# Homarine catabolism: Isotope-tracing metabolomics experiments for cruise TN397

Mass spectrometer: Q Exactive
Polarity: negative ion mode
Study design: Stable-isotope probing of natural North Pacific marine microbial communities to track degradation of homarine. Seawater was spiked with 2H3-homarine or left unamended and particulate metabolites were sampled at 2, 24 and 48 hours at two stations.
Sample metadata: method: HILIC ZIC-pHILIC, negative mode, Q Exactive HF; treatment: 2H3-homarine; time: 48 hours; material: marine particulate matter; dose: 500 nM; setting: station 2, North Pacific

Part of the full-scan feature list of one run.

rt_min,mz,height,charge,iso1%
15.02,118.941,3.8e5,-,-
15.02,177.078,3.2e5,-,-
15.02,198.078,2.4e5,-,-
15.02,112.998,1.9e5,-,-
15.03,146.071,3.0e5,-,-
15.03,133.040,2.8e5,-,-
15.03,190.073,2.2e5,-,-
15.03,61.003,2.0e5,-,-
15.03,117.019,1.7e5,-,-
15.03,100.039,1.6e5,-,-
15.07,104.024,1.6e5,-,-
15.07,79.029,1.4e5,-,-
15.08,101.035,1.3e5,-,-
15.08,213.089,1.0e5,-,-
15.08,100.003,9.8e4,-,-
15.08,108.044,7.2e4,-,-
15.10,283.265,7.3e4,-,-
15.11,154.965,2.5e5,-,-
15.11,85.003,9.1e4,-,-
15.11,68.024,8.1e4,-,-
15.13,103.998,1.2e5,-,-
15.13,61.004,1.1e5,-,-
15.14,158.046,1.9e5,-,-
15.14,120.019,1.6e5,-,-
15.14,115.029,1.1e5,-,-
15.14,205.160,7.4e4,-,-
15.16,134.071,1.8e5,-,-
15.16,202.073,1.7e5,-,-
15.16,184.062,1.4e5,-,-
15.16,143.035,1.3e5,-,-
15.16,214.080,1.0e5,-,-
15.16,225.089,9.8e4,-,-
15.16,162.030,8.8e4,-,-
15.16,132.019,8.2e4,-,-
15.16,122.071,8.1e4,-,-
15.16,255.100,7.7e4,-,-
15.16,137.054,7.5e4,-,-
15.16,177.041,7.4e4,-,-
15.16,135.019,6.9e4,-,-
15.16,219.088,6.2e4,-,-
15.16,170.047,5.4e4,-,-
15.16,122.024,5.1e4,-,-
15.17,92.032,1.5e5,-,-
15.17,84.044,8.1e4,-,-
15.17,199.062,7.5e4,-,-
15.17,237.089,5.7e4,-,-
15.17,146.046,5.2e4,-,-
15.17,121.059,5.1e4,-,-
15.17,123.038,4.8e4,-,-
15.19,210.078,1.4e5,-,-
15.19,93.020,6.5e4,-,-
15.19,172.051,5.7e4,-,-
15.21,184.976,2.0e5,-,-
15.21,191.019,1.8e5,-,-
15.21,117.020,1.6e5,-,-
15.21,179.057,9.7e4,-,-
15.21,180.077,7.6e4,-,-
15.21,123.067,6.9e4,-,-
15.22,124.051,4.9e5,-,-
15.22,151.062,8.6e4,-,-
15.22,148.062,7.5e4,-,-
15.22,92.013,5.1e4,-,-
15.22,99.055,4.7e4,-,-
15.24,172.070,5.4e4,-,-
15.26,171.138,5.7e4,-,-
15.26,119.048,4.7e4,-,-
15.26,83.043,4.4e4,-,-
15.27,80.916,1.6e5,-,-
15.27,118.004,6.4e4,-,-
15.29,97.972,6.4e4,-,-
15.29,176.932,5.5e4,-,-
15.30,158.072,8.4e4,-,-
15.30,80.024,6.9e4,-,-
15.30,126.019,5.1e4,-,-
15.33,96.019,6.3e4,-,-
15.33,114.055,4.6e4,-,-
15.33,143.070,4.5e4,-,-
15.35,128.967,2.0e5,-,-
15.35,95.060,7.0e4,-,-
15.35,97.003,6.8e4,-,-
15.35,102.019,4.6e4,-,-
15.38,191.093,1.0e5,-,-
15.38,199.073,6.3e4,-,-
15.38,61.010,5.8e4,-,-
15.40,61.998,1.3e5,-,-
15.40,61.036,1.2e5,-,-
15.40,61.027,1.0e5,-,-
15.40,126.030,7.9e4,-,-
15.40,66.017,6.2e4,-,-
15.40,154.061,6.0e4,-,-
15.40,127.014,5.5e4,-,-
15.40,185.046,5.2e4,-,-
15.40,112.003,5.0e4,-,-
15.40,168.041,4.6e4,-,-
15.41,115.014,8.5e4,-,-
15.41,83.032,4.5e4,-,-
15.43,99.055,4.5e4,-,-
15.44,61.017,5.2e5,-,-
15.44,149.046,2.7e5,-,-
15.44,107.037,1.3e5,-,-
15.44,216.089,1.3e5,-,-
15.44,159.030,7.7e4,-,-
15.44,141.030,6.4e4,-,-
15.44,197.083,5.5e4,-,-
15.44,153.030,5.2e4,-,-
15.44,156.041,5.2e4,-,-
15.44,190.062,4.7e4,-,-
15.44,207.088,4.6e4,-,-
15.46,191.057,1.0e5,-,-
15.46,123.030,5.9e4,-,-
15.46,117.091,5.9e4,-,-
15.46,84.044,5.7e4,-,-
15.46,165.041,5.2e4,-,-
15.47,94.004,1.3e5,-,-
15.47,137.046,1.2e5,-,-
15.47,164.082,9.7e4,-,-
15.47,68.024,5.4e4,-,-
15.47,155.045,4.5e4,-,-
15.49,130.040,5.3e5,-,-
15.49,93.008,4.5e5,-,-
15.49,140.046,1.3e5,-,-
15.49,149.054,6.3e4,-,-
15.49,83.993,5.7e4,-,-
15.49,82.048,5.6e4,-,-
15.49,123.067,4.6e4,-,-
15.50,164.065,4.8e4,-,-
15.52,71.013,8.7e4,-,-
15.52,115.006,6.6e4,-,-
15.54,249.970,1.0e5,-,-
15.54,85.003,5.3e4,-,-
15.55,176.057,6.4e4,-,-
15.60,166.054,1.6e5,-,-
15.60,61.036,9.8e4,-,-
15.60,237.124,4.7e4,-,-
15.63,88.003,1.8e5,-,-
15.65,210.908,7.3e4,-,-
15.66,143.070,4.6e4,-,-
15.66,252.921,4.6e4,-,-
15.69,194.930,8.8e4,-,-
15.73,175.024,1.8e5,-,-
15.74,211.073,5.7e4,-,-
15.74,149.035,4.9e4,-,-
15.76,203.057,5.0e4,-,-
15.76,68.024,5.0e4,-,-
15.76,112.051,4.8e4,-,-
15.78,105.045,5.7e5,-,-
15.78,76.987,5.2e5,-,-
15.78,125.035,2.6e5,-,-
15.78,152.046,1.8e5,-,-
15.78,113.035,1.6e5,-,-
15.78,110.043,1.3e5,-,-
15.78,104.024,1.2e5,-,-
15.78,161.083,1.2e5,-,-
15.78,117.020,9.4e4,-,-
15.78,107.037,9.0e4,-,-
15.78,85.003,5.8e4,-,-
15.78,80.024,5.4e4,-,-
15.78,168.041,5.3e4,-,-
15.78,132.039,5.3e4,-,-
15.79,61.005,1.1e5,-,-
15.79,176.082,6.8e4,-,-
15.79,239.106,4.8e4,-,-
15.79,155.045,4.5e4,-,-
15.79,207.088,4.4e4,-,-
15.81,88.039,4.6e4,-,-
15.83,230.105,5.5e4,-,-
15.83,61.009,4.8e4,-,-
15.83,228.070,4.6e4,-,-
15.83,132.029,4.5e4,-,-
15.83,99.008,4.5e4,-,-
15.83,123.067,4.5e4,-,-
15.83,146.046,4.4e4,-,-
15.83,158.055,4.4e4,-,-
15.83,157.011,4.4e4,-,-
15.86,188.094,5.9e4,-,-
15.87,94.004,1.5e5,-,-
15.87,386.034,6.7e4,-,-
15.87,141.030,6.4e4,-,-
15.87,213.089,6.3e4,-,-
15.87,94.040,6.1e4,-,-
15.87,200.057,5.6e4,-,-
15.87,164.065,4.6e4,-,-
15.87,187.073,4.6e4,-,-
15.90,240.871,7.5e4,-,-
15.90,238.870,6.7e4,-,-
15.90,237.871,6.1e4,-,-
15.92,115.029,8.5e4,-,-
15.93,118.040,3.9e5,-,-
15.93,133.040,1.4e5,-,-
15.93,109.051,5.0e4,-,-
15.93,162.893,4.7e4,-,-
15.93,234.872,4.6e4,-,-
15.95,192.513,4.7e4,-,-
16.00,61.027,9.2e4,-,-
16.00,68.024,4.5e4,-,-
16.00,172.051,4.4e4,-,-
16.02,61.003,7.6e4,-,-
16.03,121.051,4.9e5,-,-
16.03,111.055,2.9e5,-,-
16.03,107.037,8.0e4,-,-
16.03,125.071,6.7e4,-,-
16.03,165.041,6.5e4,-,-
16.03,199.073,5.2e4,-,-
16.03,123.030,5.2e4,-,-
16.03,196.062,5.1e4,-,-
16.05,133.984,1.1e5,-,-
16.05,85.040,6.4e4,-,-
16.09,61.017,5.2e5,-,-
16.09,157.011,5.6e4,-,-
16.11,136.891,4.5e4,-,-
16.13,91.021,3.5e5,-,-
16.13,97.972,4.7e4,-,-
16.14,115.039,1.4e5,-,-
16.14,82.960,6.2e4,-,-
16.16,61.004,9.2e4,-,-
16.16,121.059,4.5e4,-,-
16.21,132.983,4.4e5,-,-
16.21,203.093,8.0e4,-,-
16.21,119.035,4.9e4,-,-
16.23,121.051,3.5e5,-,-
16.23,158.035,5.2e4,-,-
16.24,79.029,5.2e4,-,-
16.27,76.990,3.5e5,-,-
16.27,61.027,8.0e4,-,-
16.27,117.091,5.2e4,-,-
16.27,61.010,4.9e4,-,-
16.43,66.008,2.8e5,-,-
16.44,215.010,4.7e4,-,-
16.46,122.035,5.2e5,-,-
16.46,171.067,3.0e5,-,-
16.46,94.040,5.4e4,-,-
16.46,115.014,5.2e4,-,-
16.46,115.029,5.2e4,-,-
16.46,79.029,4.8e4,-,-
16.49,61.004,9.8e4,-,-
16.52,133.984,1.4e5,-,-
16.60,136.051,4.3e5,-,-
16.60,148.051,4.1e5,-,-
16.60,122.035,3.7e5,-,-
16.60,130.040,2.7e5,-,-
16.60,157.051,2.4e5,-,-
16.60,93.008,2.4e5,-,-
16.60,118.040,2.3e5,-,-
16.60,159.067,2.1e5,-,-
16.60,90.009,2.1e5,-,-
16.60,162.067,1.6e5,-,-
16.60,116.024,1.6e5,-,-
16.60,144.056,1.4e5,-,-
16.60,76.003,8.8e4,-,-
16.60,173.046,8.7e4,-,-
16.60,152.046,8.2e4,-,-
16.60,104.024,7.8e4,-,-
16.60,216.089,7.7e4,-,-
16.60,184.062,7.6e4,-,-
16.60,119.060,7.2e4,-,-
16.60,165.077,5.2e4,-,-
16.60,126.030,5.1e4,-,-
16.60,151.062,4.5e4,-,-
16.62,129.091,1.1e5,-,-
16.65,156.942,5.3e4,-,-
16.68,132.983,5.3e5,-,-
16.74,145.051,6.3e5,-,-
16.74,82.040,4.9e5,-,-
16.74,136.051,4.5e5,-,-
16.74,82.029,4.5e5,-,-
16.74,120.056,4.5e5,-,-
16.74,122.035,4.4e5,-,-
16.74,148.051,3.9e5,-,-
16.74,105.045,3.9e5,-,-
16.74,95.024,3.7e5,-,-
16.74,123.055,3.7e5,-,-
16.74,163.062,3.4e5,-,-
16.74,134.035,3.4e5,-,-
16.74,131.035,3.3e5,-,-
16.74,66.008,3.3e5,-,-
16.74,130.040,3.2e5,-,-
16.74,124.051,3.1e5,-,-
16.74,121.051,3.0e5,-,-
16.74,133.051,2.9e5,-,-
16.74,118.040,2.8e5,-,-
16.74,110.035,2.8e5,-,-
16.74,90.009,2.5e5,-,-
16.74,157.051,2.5e5,-,-
16.74,107.024,2.4e5,-,-
16.74,93.008,2.3e5,-,-
16.74,159.067,2.3e5,-,-
16.74,171.067,2.3e5,-,-
16.74,175.062,2.2e5,-,-
16.74,121.040,2.2e5,-,-
16.74,147.067,2.1e5,-,-
16.74,150.066,2.0e5,-,-
16.74,138.066,2.0e5,-,-
16.74,149.046,1.8e5,-,-
16.74,76.987,1.8e5,-,-
16.74,162.067,1.7e5,-,-
16.74,186.078,1.7e5,-,-
16.74,125.035,1.6e5,-,-
16.74,187.062,1.4e5,-,-
16.74,69.008,1.4e5,-,-
16.74,137.035,1.4e5,-,-
16.74,96.056,1.3e5,-,-
16.74,189.078,1.3e5,-,-
16.74,152.046,1.2e5,-,-
16.74,89.013,1.2e5,-,-
16.74,119.024,1.1e5,-,-
16.74,134.071,1.1e5,-,-
16.74,190.073,1.1e5,-,-
16.74,127.050,1.1e5,-,-
16.74,172.062,1.0e5,-,-
16.74,166.061,1.0e5,-,-
16.74,160.051,9.9e4,-,-
16.74,133.040,9.3e4,-,-
16.74,202.073,9.2e4,-,-
16.74,108.056,8.9e4,-,-
16.74,173.083,8.7e4,-,-
16.74,161.046,8.7e4,-,-
16.74,173.046,8.5e4,-,-
16.74,160.062,7.6e4,-,-
16.74,120.019,6.4e4,-,-
16.74,164.046,6.1e4,-,-
16.74,135.067,5.9e4,-,-
16.74,150.030,5.6e4,-,-
16.74,135.030,5.4e4,-,-
16.74,119.060,4.9e4,-,-
16.74,113.023,4.6e4,-,-
16.74,188.057,4.6e4,-,-
16.74,191.057,4.4e4,-,-
16.76,111.055,2.4e5,-,-
16.76,108.019,2.1e5,-,-
16.76,65.997,1.9e5,-,-
16.76,123.019,8.3e4,-,-
16.76,104.024,5.9e4,-,-
16.76,178.062,4.6e4,-,-
16.76,115.014,4.6e4,-,-
16.77,73.016,5.1e4,-,-
16.77,107.037,4.4e4,-,-
16.79,61.017,4.1e5,-,-
16.82,61.036,1.2e5,-,-
16.87,66.008,3.7e5,-,-
16.87,76.987,2.2e5,-,-
16.87,104.024,8.6e4,-,-
16.87,137.046,6.9e4,-,-
16.87,61.006,4.8e4,-,-
16.87,79.029,4.5e4,-,-
16.90,214.080,8.2e4,-,-
16.93,90.009,2.1e5,-,-
16.93,150.030,7.9e4,-,-
16.93,211.912,4.4e4,-,-
16.94,115.075,4.5e5,-,-
16.94,118.926,4.5e4,-,-
16.96,61.027,8.8e4,-,-
16.96,205.159,7.0e4,-,-
16.98,131.035,3.2e5,-,-
16.98,118.040,2.7e5,-,-
16.98,90.009,2.6e5,-,-
16.98,151.050,4.6e4,-,-
16.98,113.023,4.6e4,-,-
16.99,214.081,6.2e4,-,-
17.10,122.035,3.1e5,-,-
17.10,79.029,5.1e4,-,-
17.12,76.990,3.8e5,-,-
17.13,187.062,1.1e5,-,-
17.13,161.082,5.3e4,-,-
17.24,209.009,3.1e5,-,-
17.24,61.005,7.2e4,-,-
17.24,208.950,5.3e4,-,-
17.26,122.035,5.1e5,-,-
17.26,105.045,4.9e5,-,-
17.26,118.040,3.5e5,-,-
17.26,90.009,3.3e5,-,-
17.26,171.067,3.2e5,-,-
17.26,147.067,2.4e5,-,-
17.26,89.013,2.1e5,-,-
17.26,144.056,1.5e5,-,-
17.26,173.083,1.3e5,-,-
17.26,173.046,1.3e5,-,-
17.26,165.019,1.1e5,-,-
17.26,135.067,9.3e4,-,-
17.26,133.059,7.4e4,-,-
17.26,107.037,6.7e4,-,-
17.26,95.060,6.2e4,-,-
17.26,178.062,5.7e4,-,-
17.26,117.045,5.6e4,-,-
17.26,196.062,5.4e4,-,-
17.26,201.078,5.1e4,-,-
17.26,94.040,4.7e4,-,-
17.26,167.057,4.6e4,-,-
17.26,272.924,4.6e4,-,-
17.26,162.078,4.5e4,-,-
17.32,82.960,5.3e4,-,-
17.35,158.046,5.6e4,-,-
17.36,174.067,6.2e4,-,-
17.36,183.067,6.0e4,-,-
17.38,61.036,9.2e4,-,-
17.38,136.891,7.1e4,-,-
17.38,112.014,5.6e4,-,-
17.38,215.009,4.5e4,-,-
17.40,115.075,4.3e5,-,-
17.40,133.984,1.5e5,-,-
17.40,137.046,6.3e4,-,-
